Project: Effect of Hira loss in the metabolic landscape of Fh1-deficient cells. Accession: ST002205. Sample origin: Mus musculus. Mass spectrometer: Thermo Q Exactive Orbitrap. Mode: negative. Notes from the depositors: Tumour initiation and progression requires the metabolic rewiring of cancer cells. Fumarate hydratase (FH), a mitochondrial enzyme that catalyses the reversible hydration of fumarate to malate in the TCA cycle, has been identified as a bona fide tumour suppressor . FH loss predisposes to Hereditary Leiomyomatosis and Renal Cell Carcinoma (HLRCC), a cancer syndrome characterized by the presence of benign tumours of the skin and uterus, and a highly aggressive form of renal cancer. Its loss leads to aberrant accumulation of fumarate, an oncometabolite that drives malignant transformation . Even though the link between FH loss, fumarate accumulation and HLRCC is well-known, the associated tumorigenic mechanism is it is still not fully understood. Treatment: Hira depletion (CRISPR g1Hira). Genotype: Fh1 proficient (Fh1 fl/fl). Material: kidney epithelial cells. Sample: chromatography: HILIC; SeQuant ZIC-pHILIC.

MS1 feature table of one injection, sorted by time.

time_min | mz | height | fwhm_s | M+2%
7.09 | 218.041 | 6.2e5 | 19 | -
7.09 | 196.075 | 3.4e5 | 17 | -
7.09 | 226.109 | 3.0e5 | 25 | -
7.09 | 188.093 | 2.3e5 | 24 | -
7.09 | 173.093 | 2.2e5 | 27 | -
7.09 | 168.078 | 2.1e5 | 18 | -
7.09 | 328.169 | 1.7e5 | 18 | -
7.09 | 184.109 | 1.6e5 | 20 | -
7.09 | 207.072 | 1.6e5 | 20 | -
7.09 | 347.139 | 1.4e5 | 20 | -
7.09 | 141.003 | 1.4e5 | 17 | -
7.09 | 173.958 | 1.3e5 | 26 | -
7.09 | 197.069 | 1.1e5 | 30 | -
7.09 | 262.086 | 9.0e4 | 6 | -
7.09 | 257.067 | 8.2e4 | 18 | -
7.11 | 238.026 | 6.2e5 | 20 | -
7.11 | 212.929 | 2.8e5 | 27 | -
7.11 | 146.083 | 2.6e5 | 20 | -
7.11 | 96.972 | 2.2e5 | 6 | -
7.11 | 284.034 | 1.4e5 | 9 | -
7.11 | 180.076 | 1.2e5 | 8 | -
7.11 | 366.887 | 9.7e4 | 20 | -
7.11 | 194.083 | 8.5e4 | 7 | -
7.12 | 449.114 | 5.2e5 | 24 | -
7.12 | 175.073 | 1.5e5 | 20 | -
7.12 | 315.905 | 1.5e5 | 22 | -
7.12 | 233.935 | 1.0e5 | 21 | -
7.12 | 290.907 | 9.7e4 | 21 | -
7.12 | 507.073 | 9.3e4 | 14 | -
7.14 | 288.910 | 1.0e6 | 24 | -
7.14 | 287.912 | 3.8e5 | 25 | 46
7.14 | 249.058 | 3.6e5 | 65 | -
7.14 | 268.902 | 2.4e5 | 23 | -
7.14 | 240.023 | 2.3e5 | 16 | -
7.14 | 337.899 | 1.3e5 | 22 | -
7.14 | 517.102 | 1.0e5 | 23 | -
7.14 | 198.061 | 8.7e4 | 35 | -
7.14 | 174.077 | 8.6e4 | 13 | -
7.14 | 127.052 | 8.3e4 | 14 | -
7.16 | 172.958 | 1.1e6 | 31 | -
7.16 | 252.942 | 8.1e5 | 30 | -
7.16 | 174.947 | 6.5e5 | 21 | -
7.16 | 311.913 | 4.9e5 | 23 | -
7.16 | 205.075 | 4.2e5 | 22 | -
7.16 | 254.939 | 3.9e5 | 28 | -
7.16 | 251.946 | 2.8e5 | 23 | -
7.16 | 178.055 | 1.6e5 | 39 | -
7.16 | 210.939 | 1.5e5 | 19 | -
7.16 | 180.059 | 9.4e4 | 7 | -
7.16 | 338.896 | 9.1e4 | 13 | -
7.16 | 347.104 | 8.5e4 | 12 | -
7.18 | 232.925 | 1.1e6 | 28 | -
7.18 | 94.925 | 8.9e5 | 14 | -
7.18 | 364.890 | 2.0e5 | 20 | -
7.18 | 390.887 | 1.7e5 | 20 | -
7.18 | 270.899 | 1.1e5 | 16 | -
7.18 | 363.972 | 1.0e5 | 24 | -
7.18 | 140.011 | 9.0e4 | 30 | -
7.18 | 127.040 | 9.0e4 | 27 | -
7.18 | 290.074 | 8.3e4 | 12 | -
7.20 | 132.947 | 5.5e5 | 23 | -
7.20 | 154.948 | 2.4e5 | 34 | -
7.20 | 310.903 | 1.1e5 | 21 | -
7.22 | 336.899 | 5.0e5 | 23 | -
7.22 | 239.004 | 1.9e5 | 39 | -
7.22 | 380.906 | 1.2e5 | 24 | -
7.22 | 396.866 | 1.0e5 | 16 | -
7.22 | 132.067 | 8.5e4 | 15 | -
7.24 | 276.932 | 4.0e5 | 24 | -
7.24 | 329.923 | 4.0e5 | 24 | -
7.24 | 304.017 | 3.2e5 | 49 | -
7.24 | 291.067 | 2.1e5 | 17 | -
7.24 | 78.959 | 2.0e5 | 32 | -
7.24 | 134.944 | 1.9e5 | 22 | -
7.24 | 236.928 | 1.7e5 | 27 | -
7.24 | 257.925 | 1.6e5 | 24 | -
7.24 | 253.942 | 1.6e5 | 31 | -
7.24 | 335.903 | 1.4e5 | 23 | -
7.24 | 239.130 | 1.1e5 | 35 | -
7.24 | 108.902 | 1.0e5 | 28 | -
7.24 | 361.975 | 8.7e4 | 27 | -
7.26 | 289.070 | 5.5e5 | 19 | -
7.26 | 258.922 | 5.3e5 | 30 | -
7.26 | 234.931 | 4.2e5 | 29 | -
7.26 | 250.051 | 2.2e5 | 56 | -
7.26 | 233.925 | 1.5e5 | 24 | -
7.26 | 158.034 | 1.2e5 | 12 | -
7.26 | 406.903 | 1.0e5 | 27 | -
7.26 | 235.932 | 9.8e4 | 15 | -
7.26 | 275.936 | 9.4e4 | 27 | -
7.28 | 306.014 | 2.3e5 | 52 | -
7.28 | 234.922 | 1.2e5 | 28 | -
7.28 | 356.916 | 1.1e5 | 21 | -
7.30 | 105.019 | 1.1e6 | 8 | -
7.30 | 132.868 | 8.7e5 | 5 | -
7.30 | 193.014 | 4.7e5 | 13 | -
7.30 | 114.031 | 4.4e5 | 14 | -
7.30 | 195.011 | 1.8e5 | 13 | -
7.30 | 97.004 | 1.4e5 | 13 | -
7.32 | 94.925 | 9.3e5 | 7 | -
